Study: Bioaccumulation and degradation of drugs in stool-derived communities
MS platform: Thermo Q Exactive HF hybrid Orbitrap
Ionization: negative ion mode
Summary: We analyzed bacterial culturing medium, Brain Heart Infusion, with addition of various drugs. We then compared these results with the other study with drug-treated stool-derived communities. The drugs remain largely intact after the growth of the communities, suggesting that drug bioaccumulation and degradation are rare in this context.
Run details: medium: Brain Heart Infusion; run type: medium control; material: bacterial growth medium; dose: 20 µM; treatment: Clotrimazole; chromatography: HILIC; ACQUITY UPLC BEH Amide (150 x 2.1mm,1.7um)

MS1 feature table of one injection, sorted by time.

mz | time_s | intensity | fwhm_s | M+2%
315.100 | 34 | 1.8e5 | 7 | -
258.099 | 34 | 1.8e5 | 4 | -
94.029 | 34 | 1.6e5 | 5 | -
407.072 | 34 | 1.4e5 | 2 | -
167.931 | 34 | 1.4e5 | 3 | -
421.187 | 34 | 1.4e5 | 3 | -
271.109 | 34 | 1.3e5 | 7 | -
197.045 | 35 | 7.1e5 | 7 | -
167.034 | 35 | 7.0e5 | 4 | -
182.009 | 35 | 6.7e5 | 5 | -
275.140 | 35 | 4.5e5 | 5 | -
205.073 | 35 | 4.4e5 | 5 | -
185.042 | 35 | 3.3e5 | 4 | -
138.019 | 35 | 3.3e5 | 6 | -
257.984 | 35 | 3.1e5 | 3 | -
199.978 | 35 | 2.9e5 | 4 | -
143.051 | 35 | 1.9e5 | 4 | -
252.948 | 35 | 1.8e5 | 4 | -
305.151 | 35 | 1.8e5 | 6 | -
321.146 | 35 | 1.8e5 | 3 | -
208.061 | 35 | 1.6e5 | 6 | -
109.040 | 35 | 1.4e5 | 6 | -
385.160 | 35 | 1.4e5 | 6 | -
216.980 | 35 | 4.5e5 | 5 | -
174.059 | 35 | 3.5e5 | 6 | -
207.051 | 35 | 3.2e5 | 4 | -
112.962 | 35 | 2.4e5 | 8 | -
184.043 | 35 | 2.0e5 | 6 | -
147.044 | 35 | 1.9e5 | 5 | -
224.056 | 35 | 1.8e5 | 6 | -
71.049 | 35 | 1.5e5 | 3 | -
159.066 | 36 | 4.8e5 | 3 | -
202.072 | 36 | 3.2e5 | 5 | -
279.109 | 36 | 3.2e5 | 3 | -
199.072 | 36 | 2.8e5 | 3 | -
249.153 | 36 | 2.5e5 | 5 | -
274.093 | 36 | 2.5e5 | 5 | -
289.156 | 36 | 2.1e5 | 7 | -
329.172 | 36 | 1.6e5 | 6 | -
250.941 | 36 | 1.5e5 | 3 | -
229.033 | 36 | 8.8e5 | 3 | -
260.970 | 36 | 8.4e5 | 3 | -
323.098 | 36 | 7.4e5 | 2 | -
257.114 | 36 | 7.1e5 | 5 | -
228.034 | 36 | 5.4e5 | 8 | -
244.029 | 36 | 3.3e5 | 3 | -
245.096 | 36 | 2.7e5 | 5 | -
333.028 | 36 | 2.6e5 | 3 | -
301.974 | 36 | 2.5e5 | 3 | -
377.018 | 36 | 2.3e5 | 2 | -
123.019 | 36 | 2.0e5 | 4 | -
345.081 | 36 | 1.7e5 | 2 | -
301.091 | 36 | 1.6e5 | 2 | -
157.011 | 36 | 1.6e5 | 3 | -
290.161 | 36 | 1.5e5 | 3 | -
245.007 | 36 | 1.5e5 | 2 | -
289.974 | 36 | 1.5e5 | 2 | -
278.103 | 36 | 1.4e5 | 8 | -
382.199 | 36 | 1.5e6 | 6 | -
186.023 | 36 | 1.3e6 | 5 | -
305.115 | 36 | 1.1e6 | 6 | -
295.086 | 36 | 2.9e5 | 3 | -
127.001 | 36 | 2.6e5 | 6 | -
262.109 | 36 | 2.5e5 | 8 | -
334.151 | 36 | 1.9e5 | 2 | -
175.097 | 36 | 1.5e5 | 4 | -
535.257 | 36 | 1.3e5 | 6 | -
326.209 | 36 | 1.3e5 | 9 | -
142.033 | 37 | 1.1e6 | 5 | -
220.098 | 37 | 7.3e5 | 6 | -
303.156 | 37 | 4.8e5 | 5 | -
198.077 | 37 | 3.3e5 | 7 | -
128.071 | 37 | 3.2e5 | 6 | -
204.070 | 37 | 2.7e5 | 3 | -
212.038 | 37 | 2.7e5 | 5 | -
185.962 | 37 | 2.7e5 | 3 | -
108.045 | 37 | 2.6e5 | 6 | -
283.167 | 37 | 2.6e5 | 6 | -
451.293 | 37 | 2.6e5 | 6 | -
241.029 | 37 | 2.5e5 | 5 | -
339.156 | 37 | 2.4e5 | 6 | -
216.124 | 37 | 2.2e5 | 5 | -
264.019 | 37 | 1.6e5 | 11 | -
176.046 | 37 | 1.6e5 | 3 | -
286.141 | 37 | 1.4e5 | 8 | -
220.061 | 37 | 1.4e5 | 6 | -
209.082 | 37 | 1.3e5 | 8 | -
227.104 | 37 | 1.3e5 | 10 | -
242.103 | 37 | 1.3e5 | 10 | -
257.151 | 37 | 1.3e6 | 6 | -
78.985 | 37 | 5.1e5 | 4 | -
202.965 | 37 | 5.0e5 | 2 | -
171.027 | 37 | 4.6e5 | 2 | -
180.981 | 37 | 4.5e5 | 10 | -
125.024 | 37 | 4.2e5 | 5 | -
206.997 | 37 | 4.1e5 | 4 | -
180.030 | 37 | 2.4e5 | 8 | -
286.091 | 37 | 2.2e5 | 3 | -
345.203 | 37 | 1.7e5 | 3 | -
180.899 | 37 | 1.3e5 | 4 | -
240.086 | 38 | 2.7e5 | 5 | -
288.109 | 38 | 2.4e5 | 3 | -
306.118 | 38 | 2.4e5 | 6 | -
318.028 | 38 | 1.9e5 | 3 | -
371.143 | 38 | 1.8e5 | 6 | -
303.138 | 38 | 1.4e5 | 6 | -
204.066 | 38 | 1.3e5 | 2 | -
293.097 | 38 | 2.4e5 | 6 | -
404.105 | 38 | 1.9e5 | 8 | -
445.194 | 38 | 1.8e5 | 2 | -
139.039 | 38 | 1.7e5 | 6 | -
144.045 | 39 | 8.0e5 | 5 | -
139.051 | 39 | 7.9e5 | 4 | -
334.162 | 39 | 4.5e5 | 5 | -
235.093 | 39 | 3.6e5 | 3 | -
257.076 | 39 | 2.0e5 | 2 | -
189.858 | 39 | 9.7e5 | 7 | -
178.965 | 39 | 3.3e5 | 3 | -
349.137 | 39 | 2.5e5 | 4 | -
172.054 | 39 | 1.8e5 | 3 | -
172.137 | 39 | 1.6e5 | 4 | -
215.880 | 39 | 1.5e5 | 5 | -
322.105 | 39 | 1.3e5 | 4 | -
320.146 | 39 | 1.3e6 | 4 | -
263.850 | 39 | 3.7e5 | 5 | -
411.131 | 39 | 3.6e5 | 7 | -
352.009 | 39 | 2.5e5 | 3 | -
394.141 | 39 | 2.1e5 | 7 | -
187.861 | 40 | 1.6e6 | 7 | -
366.152 | 40 | 4.0e5 | 6 | -
208.856 | 40 | 1.6e5 | 7 | -
308.967 | 40 | 1.4e5 | 4 | -
334.126 | 40 | 1.4e5 | 3 | -
131.034 | 40 | 1.2e6 | 3 | -
145.050 | 40 | 9.3e5 | 3 | -
290.869 | 40 | 6.2e5 | 4 | -
195.935 | 40 | 5.4e5 | 5 | -
306.131 | 40 | 4.3e5 | 6 | -
186.897 | 40 | 2.7e5 | 5 | -
195.953 | 40 | 2.6e5 | 5 | -
191.855 | 40 | 2.0e5 | 7 | -
351.918 | 40 | 1.7e5 | 5 | -
265.847 | 40 | 1.4e5 | 4 | -
224.909 | 41 | 5.4e5 | 5 | -
207.918 | 41 | 5.1e5 | 5 | -
240.902 | 41 | 2.3e5 | 5 | -
292.896 | 41 | 2.0e5 | 5 | -
149.912 | 41 | 1.3e5 | 5 | -
114.055 | 41 | 9.4e5 | 8 | -
102.985 | 41 | 6.0e5 | 3 | -
121.076 | 41 | 2.5e5 | 3 | -
141.055 | 41 | 2.2e5 | 3 | -
167.931 | 41 | 1.8e5 | 7 | -
141.867 | 41 | 1.8e5 | 7 | -
129.975 | 41 | 1.7e5 | 6 | -
124.040 | 41 | 1.4e6 | 6 | -
212.884 | 41 | 5.6e5 | 5 | -
264.088 | 41 | 5.4e5 | 5 | -
122.893 | 41 | 3.3e5 | 6 | -
103.919 | 41 | 2.7e5 | 5 | -
255.822 | 41 | 2.1e5 | 6 | -
184.007 | 41 | 2.0e5 | 9 | -
163.928 | 41 | 1.9e5 | 5 | -
364.137 | 41 | 1.6e5 | 5 | -
195.906 | 42 | 1.4e6 | 5 | -
239.067 | 42 | 1.3e6 | 2 | -
248.922 | 42 | 1.2e6 | 6 | -
239.904 | 42 | 9.3e5 | 5 | -
168.886 | 42 | 7.7e5 | 5 | -
375.189 | 42 | 7.1e5 | 6 | -
320.110 | 42 | 4.7e5 | 6 | -
337.993 | 42 | 4.3e5 | 4 | -
272.093 | 42 | 3.2e5 | 11 | -
245.895 | 42 | 3.1e5 | 5 | -
388.136 | 42 | 3.0e5 | 5 | -
349.116 | 42 | 2.9e5 | 5 | -
162.939 | 42 | 2.7e5 | 5 | -
405.199 | 42 | 2.4e5 | 5 | -
213.916 | 42 | 2.1e5 | 5 | -
257.819 | 42 | 1.8e5 | 7 | -
352.118 | 42 | 1.7e5 | 5 | -
368.146 | 42 | 1.6e5 | 5 | -
231.943 | 42 | 1.4e5 | 4 | -
60.474 | 42 | 1.3e5 | 5 | -
149.027 | 42 | 9.0e5 | 7 | -
265.104 | 42 | 8.7e5 | 5 | -
232.028 | 42 | 4.0e5 | 7 | -
221.078 | 42 | 4.0e5 | 4 | -
153.019 | 42 | 3.5e5 | 3 | -
113.006 | 42 | 2.7e5 | 5 | -
227.140 | 42 | 2.6e5 | 9 | -
170.884 | 42 | 2.4e5 | 5 | -
126.055 | 42 | 2.2e5 | 5 | -
290.009 | 42 | 2.0e5 | 4 | -
197.093 | 42 | 1.7e5 | 6 | -
63.992 | 42 | 1.6e5 | 6 | -
140.017 | 42 | 1.3e5 | 8 | -
272.076 | 42 | 1.3e5 | 5 | -
253.047 | 42 | 1.3e5 | 4 | -
168.041 | 43 | 4.7e5 | 3 | -
269.078 | 43 | 3.0e5 | 4 | -
255.062 | 43 | 2.5e5 | 4 | -
343.126 | 43 | 1.4e5 | 4 | -
385.993 | 43 | 1.3e5 | 5 | -
207.062 | 43 | 1.3e5 | 2 | -
128.017 | 43 | 7.7e5 | 5 | -
190.050 | 43 | 6.3e5 | 7 | -
278.068 | 43 | 2.4e5 | 5 | -
171.946 | 43 | 2.2e5 | 3 | -
256.065 | 43 | 2.2e5 | 4 | -
243.060 | 43 | 2.2e5 | 4 | -
299.089 | 43 | 2.0e5 | 3 | -
144.959 | 43 | 2.0e5 | 3 | -
349.902 | 43 | 1.5e5 | 2 | -
306.094 | 43 | 1.4e5 | 5 | -
174.001 | 43 | 1.3e5 | 2 | -
187.042 | 44 | 1.5e6 | 2 | -
188.949 | 44 | 9.3e5 | 3 | -
175.061 | 44 | 6.1e5 | 8 | -
157.011 | 44 | 4.7e5 | 3 | -
186.045 | 44 | 3.8e5 | 2 | -
362.157 | 44 | 1.8e5 | 4 | -
102.055 | 44 | 1.8e5 | 3 | -
199.108 | 44 | 1.6e5 | 5 | -
100.076 | 44 | 1.6e5 | 2 | -
360.141 | 44 | 1.5e5 | 5 | -
232.975 | 44 | 1.4e5 | 2 | -
216.056 | 44 | 5.9e5 | 2 | -
209.066 | 44 | 4.0e5 | 3 | -
320.074 | 44 | 3.8e5 | 4 | -
292.115 | 44 | 3.4e5 | 3 | -
179.001 | 44 | 2.5e5 | 5 | -
242.093 | 44 | 1.4e5 | 7 | -
207.008 | 44 | 1.3e5 | 13 | -
218.013 | 44 | 1.1e6 | 3 | -
209.004 | 44 | 2.8e5 | 22 | -
111.008 | 44 | 1.7e5 | 7 | -
280.130 | 44 | 1.5e5 | 5 | -
254.013 | 44 | 1.5e5 | 3 | -
341.005 | 44 | 1.4e5 | 7 | -
417.199 | 44 | 1.3e5 | 5 | -
172.061 | 45 | 1.6e6 | 3 | -
125.035 | 45 | 6.1e5 | 4 | -
268.060 | 45 | 4.1e5 | 2 | -
184.097 | 45 | 3.7e5 | 4 | -
286.120 | 45 | 2.8e5 | 6 | -
159.007 | 45 | 2.4e5 | 10 | -
191.013 | 45 | 2.4e5 | 5 | -
112.040 | 45 | 2.2e5 | 4 | -
183.071 | 45 | 2.0e5 | 2 | -
291.200 | 45 | 1.8e5 | 12 | -
119.034 | 45 | 1.4e6 | 4 | -
71.013 | 45 | 4.5e5 | 4 | -
175.097 | 45 | 4.4e5 | 3 | -
147.026 | 45 | 3.6e5 | 4 | -
342.172 | 45 | 2.9e5 | 3 | -
277.184 | 45 | 2.6e5 | 4 | -
249.098 | 45 | 2.4e5 | 3 | -
170.045 | 45 | 2.2e5 | 10 | -
267.070 | 45 | 1.5e5 | 2 | -
259.130 | 45 | 1.4e5 | 6 | -
180.066 | 46 | 1.1e6 | 23 | -
94.994 | 46 | 1.0e6 | 6 | -
246.067 | 46 | 7.6e5 | 3 | -
250.072 | 46 | 7.4e5 | 5 | -
243.099 | 46 | 4.3e5 | 5 | -
527.252 | 46 | 4.2e5 | 5 | -
155.011 | 46 | 3.7e5 | 3 | -
152.035 | 46 | 2.8e5 | 6 | -
332.126 | 46 | 2.7e5 | 6 | -
190.018 | 46 | 2.6e5 | 7 | -
91.054 | 46 | 2.0e5 | 7 | -
213.022 | 46 | 1.7e5 | 5 | -
194.988 | 46 | 1.7e5 | 35 | -
213.088 | 46 | 1.4e5 | 9 | -
152.071 | 46 | 1.4e5 | 6 | -
245.093 | 46 | 5.6e5 | 4 | -
290.034 | 46 | 4.1e5 | 4 | -
208.061 | 46 | 3.6e5 | 6 | -
386.198 | 46 | 2.1e5 | 3 | -
289.141 | 46 | 2.1e5 | 4 | -
145.031 | 46 | 2.0e5 | 4 | -
233.028 | 46 | 1.4e5 | 3 | -
348.170 | 46 | 1.4e5 | 3 | -
87.044 | 47 | 9.6e5 | 2 | -
250.109 | 47 | 9.1e5 | 4 | -
216.930 | 47 | 4.8e5 | 3 | -
303.125 | 47 | 4.3e5 | 3 | -
230.960 | 47 | 1.8e5 | 2 | -
368.219 | 47 | 1.5e5 | 9 | -
371.183 | 47 | 1.4e5 | 3 | -
193.035 | 47 | 1.3e5 | 2 | -
253.002 | 47 | 1.5e6 | 3 | -
411.103 | 47 | 5.1e5 | 3 | -
138.055 | 47 | 3.6e5 | 13 | -
184.079 | 47 | 3.0e5 | 6 | -
183.032 | 47 | 2.9e5 | 2 | -
303.084 | 47 | 2.8e5 | 8 | -
173.056 | 47 | 2.2e5 | 3 | -
345.135 | 47 | 1.7e5 | 5 | -
343.924 | 47 | 1.7e5 | 4 | -
293.055 | 47 | 1.6e5 | 5 | -
315.156 | 47 | 1.3e5 | 6 | -
153.041 | 47 | 6.1e5 | 4 | -
255.135 | 47 | 5.8e5 | 5 | -
496.283 | 47 | 3.3e5 | 4 | -
237.041 | 47 | 2.6e5 | 5 | -
358.168 | 47 | 2.5e5 | 3 | -
246.078 | 47 | 2.4e5 | 7 | -
154.050 | 47 | 2.1e5 | 7 | -
241.029 | 47 | 1.8e5 | 4 | -
213.124 | 47 | 1.8e5 | 4 | -
376.157 | 48 | 8.7e5 | 3 | -
201.088 | 48 | 5.5e5 | 5 | -
317.125 | 48 | 2.8e5 | 4 | -
195.077 | 48 | 2.2e5 | 11 | -
285.182 | 48 | 1.5e5 | 3 | -
309.101 | 48 | 1.3e6 | 4 | -
219.059 | 48 | 7.1e5 | 4 | -
389.154 | 48 | 6.8e5 | 5 | -
232.119 | 48 | 6.7e5 | 3 | -
329.013 | 48 | 6.0e5 | 5 | -
362.141 | 48 | 4.6e5 | 3 | -
297.075 | 48 | 3.9e5 | 5 | -
156.030 | 48 | 3.7e5 | 2 | -
324.011 | 48 | 3.4e5 | 5 | -
509.209 | 48 | 3.3e5 | 3 | -
184.080 | 48 | 3.2e5 | 4 | -
157.014 | 48 | 2.6e5 | 5 | -
420.182 | 48 | 2.5e5 | 3 | -
491.251 | 48 | 2.5e5 | 4 | -
441.168 | 48 | 2.4e5 | 3 | -
157.050 | 48 | 2.3e5 | 3 | -
187.061 | 48 | 2.1e5 | 3 | -
229.083 | 48 | 1.9e5 | 6 | -
439.256 | 48 | 1.7e5 | 6 | -
221.012 | 48 | 1.3e5 | 8 | -
398.138 | 48 | 1.3e5 | 4 | -
281.026 | 48 | 1.3e5 | 19 | -
196.061 | 49 | 1.5e6 | 4 | -
283.130 | 49 | 7.2e5 | 11 | -
251.070 | 49 | 6.7e5 | 6 | -
357.167 | 49 | 4.9e5 | 6 | -
197.056 | 49 | 3.7e5 | 3 | -
366.166 | 49 | 3.7e5 | 3 | -
227.089 | 49 | 3.5e5 | 4 | -
325.141 | 49 | 3.5e5 | 6 | -
413.209 | 49 | 3.3e5 | 3 | -
467.097 | 49 | 2.6e5 | 3 | -
221.056 | 49 | 2.6e5 | 5 | -
169.017 | 49 | 2.4e5 | 6 | -
394.198 | 49 | 2.3e5 | 4 | -
427.225 | 49 | 2.0e5 | 3 | -
179.034 | 49 | 1.9e5 | 5 | -
240.088 | 49 | 1.9e5 | 6 | -
208.010 | 49 | 1.7e5 | 4 | -
311.125 | 49 | 1.6e5 | 4 | -
151.006 | 49 | 8.2e5 | 5 | -
328.157 | 49 | 4.8e5 | 3 | -
283.008 | 49 | 3.5e5 | 5 | -
269.151 | 49 | 3.0e5 | 7 | -
233.012 | 49 | 2.9e5 | 5 | -
232.028 | 49 | 2.7e5 | 3 | -
228.088 | 49 | 2.0e5 | 6 | -
370.016 | 49 | 1.9e5 | 5 | -
316.120 | 49 | 1.8e5 | 3 | -
260.078 | 49 | 1.5e5 | 9 | -
241.041 | 49 | 1.4e5 | 5 | -
193.053 | 49 | 1.4e5 | 8 | -
227.104 | 49 | 1.4e5 | 9 | -
212.056 | 49 | 1.3e5 | 7 | -
84.950 | 49 | 1.3e6 | 9 | -
480.172 | 49 | 1.1e6 | 3 | -
374.144 | 49 | 9.9e5 | 3 | -
301.141 | 49 | 9.5e5 | 5 | -
243.135 | 49 | 8.4e5 | 5 | -
331.156 | 49 | 7.5e5 | 2 | -
295.110 | 49 | 5.7e5 | 3 | -
194.045 | 49 | 5.7e5 | 4 | -
112.016 | 49 | 5.5e5 | 3 | -
257.067 | 49 | 4.5e5 | 7 | -
189.040 | 49 | 3.9e5 | 5 | -
372.183 | 49 | 3.6e5 | 2 | -
247.109 | 49 | 3.1e5 | 3 | -
257.078 | 49 | 3.1e5 | 5 | -
269.114 | 49 | 2.5e5 | 12 | -
218.997 | 49 | 2.3e5 | 2 | -
266.115 | 49 | 2.3e5 | 4 | -
183.780 | 49 | 2.1e5 | 5 | -
354.082 | 49 | 2.0e5 | 4 | -
94.029 | 49 | 1.9e5 | 5 | -
273.146 | 49 | 1.8e5 | 5 | -
321.109 | 49 | 1.8e5 | 3 | -
171.029 | 49 | 1.8e5 | 7 | -
272.114 | 49 | 1.7e5 | 5 | -
281.115 | 49 | 1.6e5 | 5 | -
154.087 | 49 | 1.6e5 | 6 | -
315.922 | 49 | 1.6e5 | 5 | -
222.937 | 49 | 1.5e5 | 4 | -
150.055 | 49 | 1.4e5 | 7 | -
